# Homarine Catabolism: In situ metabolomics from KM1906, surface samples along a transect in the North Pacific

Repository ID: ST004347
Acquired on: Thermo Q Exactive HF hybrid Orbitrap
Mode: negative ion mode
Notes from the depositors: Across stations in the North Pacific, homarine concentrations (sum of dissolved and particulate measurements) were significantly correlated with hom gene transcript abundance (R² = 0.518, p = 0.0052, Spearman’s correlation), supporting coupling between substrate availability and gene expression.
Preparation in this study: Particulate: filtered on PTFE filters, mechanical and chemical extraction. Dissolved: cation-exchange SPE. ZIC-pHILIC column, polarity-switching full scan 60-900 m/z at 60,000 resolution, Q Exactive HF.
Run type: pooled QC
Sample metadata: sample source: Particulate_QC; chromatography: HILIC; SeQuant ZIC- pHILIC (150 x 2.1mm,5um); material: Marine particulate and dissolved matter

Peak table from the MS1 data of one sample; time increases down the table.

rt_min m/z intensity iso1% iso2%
12.96 348.869 7.9e4 - -
12.96 227.030 7.5e4 - -
12.96 239.140 7.0e4 - -
12.96 135.970 6.4e4 - -
12.96 99.019 5.8e4 - -
12.96 339.903 5.5e4 - -
12.96 199.007 5.5e4 - -
12.97 259.141 3.0e5 - -
12.97 188.939 1.8e5 - -
12.97 163.024 1.4e5 - -
12.99 100.984 3.5e5 - -
12.99 294.888 7.4e4 - -
12.99 117.928 5.3e4 - -
13.00 384.957 1.0e5 - -
13.00 325.184 7.3e4 - -
13.02 274.141 6.7e4 - -
13.03 71.013 1.4e5 - -
13.03 187.097 8.3e4 - -
13.03 144.974 6.8e4 - -
13.03 232.130 6.4e4 - -
13.05 227.057 7.0e4 - -
13.05 134.894 6.4e4 - -
13.05 61.036 5.4e4 - -
13.06 236.988 1.7e5 - -
13.06 143.070 6.5e4 - -
13.08 311.902 1.4e5 - -
13.10 189.051 6.7e4 - -
13.10 93.019 5.4e4 - -
13.11 156.943 2.2e5 - -
13.13 152.985 3.7e5 - -
13.13 133.051 1.2e5 - -
13.13 186.078 9.2e4 - -
13.13 137.035 6.9e4 - -
13.13 156.951 5.8e4 - -
13.14 194.939 4.0e5 - -
13.14 132.056 3.9e5 - -
13.14 145.051 2.9e5 - -
13.14 134.035 1.8e5 - -
13.14 163.062 1.7e5 - -
13.14 61.115 1.6e5 - -
13.14 82.040 1.6e5 - -
13.14 171.067 1.5e5 - -
13.14 159.067 1.5e5 - -
13.14 122.035 1.2e5 - -
13.14 145.013 1.1e5 - -
13.14 162.066 8.7e4 - -
13.14 147.067 7.6e4 - -
13.14 125.035 6.8e4 - -
13.14 177.077 6.1e4 - -
13.14 190.073 6.0e4 - -
13.14 283.630 5.2e4 - -
13.16 292.891 4.2e5 - -
13.16 68.013 2.4e5 - -
13.16 148.051 2.2e5 - -
13.16 136.051 1.7e5 - -
13.16 121.051 1.5e5 - -
13.16 111.055 6.4e4 - -
13.16 144.056 5.8e4 - -
13.17 141.000 2.3e5 - -
13.17 98.966 2.2e5 - -
13.17 103.998 1.2e5 - -
13.17 212.018 1.0e5 - -
13.17 436.858 7.0e4 - -
13.17 249.970 7.0e4 - -
13.19 143.107 2.6e5 - -
13.19 93.033 2.2e5 - -
13.19 65.013 1.8e5 - -
13.19 234.932 1.6e5 - -
13.19 66.008 1.3e5 - -
13.19 65.997 1.2e5 - -
13.19 157.051 1.2e5 - -
13.19 108.019 9.1e4 - -
13.19 138.066 9.1e4 - -
13.19 110.035 8.5e4 - -
13.19 99.019 8.0e4 - -
13.19 100.039 7.3e4 - -
13.19 121.040 7.2e4 - -
13.19 504.165 6.7e4 - -
13.19 294.904 6.6e4 - -
13.21 109.941 5.7e4 - -
13.22 233.924 3.1e5 - -
13.22 228.932 2.1e5 - -
13.22 95.024 7.9e4 - -
13.22 311.169 7.3e4 - -
13.22 146.071 7.2e4 - -
13.22 74.024 6.9e4 - -
13.24 170.832 8.3e4 - -
13.24 259.013 8.2e4 - -
13.27 122.035 1.2e5 - -
13.29 227.025 9.3e4 - -
13.29 112.998 8.1e4 - -
13.29 335.902 6.4e4 - -
13.29 157.086 5.7e4 - -
13.30 503.162 2.7e5 - -
13.30 293.176 8.0e4 - -
13.30 294.888 6.8e4 - -
13.32 155.946 3.6e5 - -
13.32 174.961 1.4e5 - -
13.32 198.967 8.9e4 - -
13.33 61.017 1.6e5 - -
13.33 207.051 1.5e5 - -
13.33 215.033 8.8e4 - -
13.33 114.935 6.3e4 - -
13.33 405.101 6.3e4 - -
13.33 222.915 5.7e4 - -
13.35 198.954 1.1e5 - -
13.35 116.939 5.5e4 - -
13.37 235.953 3.7e5 - -
13.37 161.045 2.1e5 - -
13.37 289.033 8.4e4 - -
13.37 93.017 6.7e4 - -
13.37 391.908 6.3e4 - -
13.37 290.906 5.4e4 - -
13.38 539.138 7.1e4 - -
13.38 324.039 7.0e4 - -
13.38 151.039 5.4e4 - -
13.38 199.007 5.4e4 - -
13.40 313.931 2.5e5 - -
13.40 300.904 9.1e4 - -
13.40 95.007 8.0e4 - -
13.40 175.035 8.0e4 - -
13.40 189.077 7.9e4 - -
13.40 401.119 6.5e4 - -
13.41 211.912 1.4e5 - -
13.41 227.021 8.5e4 - -
13.41 191.055 6.5e4 - -
13.43 235.121 7.4e4 - -
13.43 93.008 6.1e4 - -
13.43 168.835 5.9e4 - -
13.43 357.130 5.4e4 - -
13.45 61.017 3.3e5 - -
13.45 80.011 1.2e5 - -
13.45 212.235 1.1e5 - -
13.48 258.921 2.0e5 - -
13.48 118.040 1.2e5 - -
13.48 122.035 9.0e4 - -
13.48 90.009 7.6e4 - -
13.48 184.967 5.6e4 - -
13.49 130.040 2.0e5 - -
13.49 131.035 1.9e5 - -
13.49 105.045 1.7e5 - -
13.49 159.067 1.3e5 - -
13.49 186.078 1.1e5 - -
13.49 150.066 9.5e4 - -
13.49 414.876 9.0e4 - -
13.49 107.043 8.7e4 - -
13.49 146.071 8.7e4 - -
13.49 137.035 8.4e4 - -
13.49 144.056 7.8e4 - -
13.49 162.066 7.2e4 - -
13.49 157.086 5.7e4 - -
13.51 234.921 2.0e5 - -
13.51 156.954 1.3e5 - -
13.51 216.921 1.0e5 - -
13.51 474.842 7.8e4 - -
13.51 396.865 7.4e4 - -
13.51 227.201 7.0e4 - -
13.51 458.840 6.9e4 - -
13.51 314.930 6.8e4 - -
13.53 320.896 8.4e4 - -
13.53 117.928 6.7e4 - -
13.53 154.965 6.3e4 - -
13.54 95.024 9.8e4 - -
13.56 227.020 8.0e4 - -
13.56 189.957 6.3e4 - -
13.57 214.081 3.8e5 - -
13.57 162.959 2.6e5 - -
13.57 370.869 1.3e5 - -
13.57 166.957 1.0e5 - -
13.59 203.056 1.5e5 - -
13.59 358.880 1.4e5 - -
13.59 143.070 6.7e4 - -
13.61 112.998 5.8e4 - -
13.62 134.972 1.8e5 - -
13.62 149.008 7.8e4 - -
13.62 362.051 7.7e4 - -
13.62 227.057 6.3e4 - -
13.62 63.961 5.6e4 - -
13.64 336.899 2.6e5 - -
13.64 276.932 8.3e4 - -
13.64 242.067 7.4e4 - -
13.64 199.007 6.1e4 - -
13.64 151.039 6.0e4 - -
13.65 227.023 8.3e4 - -
13.67 398.873 9.5e4 - -
13.67 114.019 9.4e4 - -
13.67 335.902 6.9e4 - -
13.67 249.970 6.2e4 - -
13.67 173.995 5.9e4 - -
13.69 272.883 1.4e5 - -
13.69 125.034 5.4e4 - -
13.70 298.914 1.5e5 - -
13.72 389.018 6.9e4 - -
13.72 157.086 5.4e4 - -
13.73 259.022 1.8e5 - -
13.73 195.905 1.0e5 - -
13.75 288.950 2.4e5 - -
13.75 173.986 2.0e5 - -
13.75 223.046 1.8e5 - -
13.75 198.991 1.6e5 - -
13.75 340.930 1.0e5 - -
13.75 228.070 8.3e4 - -
13.76 205.035 2.9e5 - -
13.76 138.970 1.8e5 - -
13.78 336.859 4.1e5 - -
13.78 665.214 1.4e5 - -
14.24 194.977 3.4e5 - -
14.30 210.059 3.7e5 - -
14.32 176.933 2.3e5 - -
14.32 61.998 2.2e5 - -
14.33 61.017 4.2e5 - -
14.33 95.975 3.6e5 - -
14.33 141.000 2.8e5 - -
14.35 81.952 2.9e5 - -
14.38 238.879 1.9e5 - -
14.43 132.056 4.2e5 - -
14.43 91.029 4.0e5 - -
14.43 205.159 3.6e5 - -
14.44 249.977 2.2e5 - -
14.47 175.936 1.7e5 - -
14.49 115.039 2.0e5 - -
14.49 284.268 1.9e5 - -
14.50 119.975 1.4e5 - -
14.52 166.054 2.1e5 - -
14.54 73.028 3.4e5 - -
14.54 61.001 3.2e5 - -
14.54 68.013 2.9e5 - -
14.54 134.035 2.4e5 - -
14.54 105.045 2.1e5 - -
14.54 128.034 1.3e5 - -
14.54 150.066 1.2e5 - -
14.54 156.926 1.1e5 - -
14.55 61.017 2.7e5 - -
14.55 211.912 1.3e5 - -
14.57 84.008 1.2e5 - -
14.59 199.170 1.6e5 - -
14.60 294.993 4.1e5 - -
14.60 470.897 1.4e5 - -
14.60 114.935 9.6e4 - -
14.62 111.008 2.3e5 - -
14.62 434.826 1.3e5 - -
14.62 129.055 9.6e4 - -
14.63 372.970 1.2e5 - -
14.63 648.900 1.2e5 - -
14.63 85.028 1.1e5 - -
14.65 82.029 2.1e5 - -
14.65 121.051 1.6e5 - -
14.65 288.987 1.1e5 - -
14.65 129.018 1.1e5 - -
14.65 210.972 9.8e4 - -
14.66 131.035 2.3e5 - -
14.66 120.056 1.8e5 - -
14.68 528.950 2.2e5 - -
14.68 81.952 5.6e4 - -
14.69 492.879 2.3e5 - -
14.71 293.997 1.2e5 - -
14.71 71.013 8.3e4 - -
14.73 162.893 9.7e4 - -
14.74 114.934 8.2e4 - -
14.76 684.970 1.3e5 - -
14.76 157.011 9.9e4 - -
14.77 173.008 1.5e5 - -
14.77 61.002 9.4e4 - -
14.79 356.889 1.6e5 - -
14.79 296.921 1.2e5 - -
14.83 96.712 1.5e5 - -
14.83 89.023 1.4e5 - -
14.83 120.937 7.9e4 - -
14.85 157.051 1.5e5 - -
14.85 189.077 8.8e4 - -
14.85 88.003 6.3e4 - -
14.87 118.040 2.7e5 - -
14.87 131.035 2.7e5 - -
14.87 130.040 2.3e5 - -
14.87 134.894 2.3e5 - -
14.87 120.056 2.1e5 - -
14.87 121.051 1.9e5 - -
14.87 105.045 1.8e5 - -
14.87 122.035 1.0e5 - -
14.87 288.950 9.3e4 - -
14.87 175.061 8.8e4 - -
14.87 278.911 8.6e4 - -
14.88 101.060 3.2e5 - -
14.88 171.067 1.5e5 - -
14.88 296.922 1.3e5 - -
14.88 80.916 1.0e5 - -
14.91 316.827 1.7e5 - -
14.91 211.277 1.2e5 - -
14.91 311.856 8.6e4 - -
14.93 259.839 4.2e5 - -
14.93 82.040 1.4e5 - -
14.93 99.925 1.2e5 - -
14.93 197.885 8.1e4 - -
14.93 72.992 7.0e4 - -
14.95 209.009 1.3e5 - -
14.95 103.039 8.5e4 - -
14.96 400.806 9.0e4 - -
14.98 61.998 2.1e5 - -
14.98 218.944 2.0e5 - -
14.99 97.009 1.3e5 - -
14.99 175.024 1.2e5 - -
14.99 392.806 1.1e5 - -
15.01 61.017 2.3e5 - -
15.01 314.829 2.1e5 - -
15.03 136.891 9.0e4 - -
15.03 195.931 8.2e4 - -
15.04 61.001 3.3e5 - -
15.04 317.828 2.5e5 - -
15.04 319.828 2.1e5 - -
15.04 310.855 1.4e5 - -
15.06 312.856 1.6e5 - -
15.06 129.055 8.5e4 - -
15.06 118.926 7.7e4 - -
15.06 147.067 7.2e4 - -
15.07 171.138 1.5e5 - -
15.07 107.043 1.2e5 - -
15.07 98.966 1.1e5 - -
15.07 120.937 6.2e4 - -
15.09 117.018 2.2e5 - -
15.10 374.899 2.0e5 - -
15.10 309.856 1.3e5 - -
15.10 212.876 1.2e5 - -
15.10 397.805 1.0e5 - -
15.10 114.935 9.3e4 - -
15.10 337.906 8.9e4 - -
15.10 238.870 8.5e4 - -
15.12 138.019 1.6e5 - -
15.12 612.828 8.3e4 - -
15.12 78.918 7.3e4 - -
15.13 320.828 3.4e5 - -
15.13 409.001 2.5e5 - -
15.13 65.997 2.2e5 - -
15.13 124.051 1.4e5 - -
15.13 322.830 1.3e5 - -
15.13 95.024 1.1e5 - -
15.13 156.926 8.7e4 - -
15.13 192.911 7.5e4 - -
15.13 147.029 6.3e4 - -
15.15 318.827 2.6e5 - -
15.15 179.882 9.8e4 - -
15.15 197.885 8.5e4 - -
15.15 306.857 8.4e4 - -
15.15 234.872 6.4e4 - -
15.17 394.804 7.7e4 - -
15.18 96.941 1.9e5 - -
15.18 237.871 7.6e4 - -
15.22 96.909 2.9e5 - -
15.22 211.912 1.7e5 - -
15.22 456.808 1.6e5 - -
15.22 396.804 1.5e5 - -
15.22 395.805 1.3e5 - -
15.22 240.871 1.1e5 - -
15.22 320.884 6.5e4 - -
15.23 97.009 1.9e5 - -
15.25 68.013 3.4e5 - -
15.25 82.029 3.1e5 - -
15.25 133.051 2.1e5 - -
15.25 110.035 1.6e5 - -
15.25 386.033 1.1e5 - -
15.25 186.078 9.7e4 - -
15.25 172.062 6.5e4 - -
15.26 228.070 1.1e5 - -
15.28 398.805 1.9e5 - -
15.28 215.009 1.1e5 - -
15.28 94.992 5.9e4 - -
15.28 146.035 5.8e4 - -
15.28 161.046 5.3e4 - -
15.28 129.018 5.2e4 - -
15.29 205.035 6.2e4 - -
15.31 61.115 1.6e5 - -
15.31 346.992 8.2e4 - -
15.31 128.034 7.1e4 - -
15.31 470.898 5.6e4 - -
15.32 61.017 3.3e5 - -
15.34 65.013 2.2e5 - -
15.36 227.057 7.8e4 - -
15.36 434.866 7.6e4 - -
15.39 137.940 2.5e5 - -
15.40 118.926 6.4e4 - -
15.40 179.882 5.2e4 - -
15.42 91.029 4.2e5 - -
15.42 145.051 3.4e5 - -
15.42 120.056 3.3e5 - -
15.42 105.045 3.0e5 - -
15.42 92.024 2.9e5 - -
15.42 130.040 2.4e5 - -
15.42 148.051 2.4e5 - -
15.42 163.062 2.3e5 - -
15.42 118.040 2.2e5 - -
15.42 444.993 1.9e5 - -
15.42 136.051 1.9e5 - -
15.42 123.055 1.6e5 - -
15.42 347.025 1.5e5 - -
15.42 107.024 1.3e5 - -
15.42 162.066 1.2e5 - -
15.43 328.982 1.7e5 - -
15.45 452.876 1.9e5 - -
15.45 231.014 1.1e5 - -
15.45 96.712 9.9e4 - -
15.45 195.050 7.1e4 - -
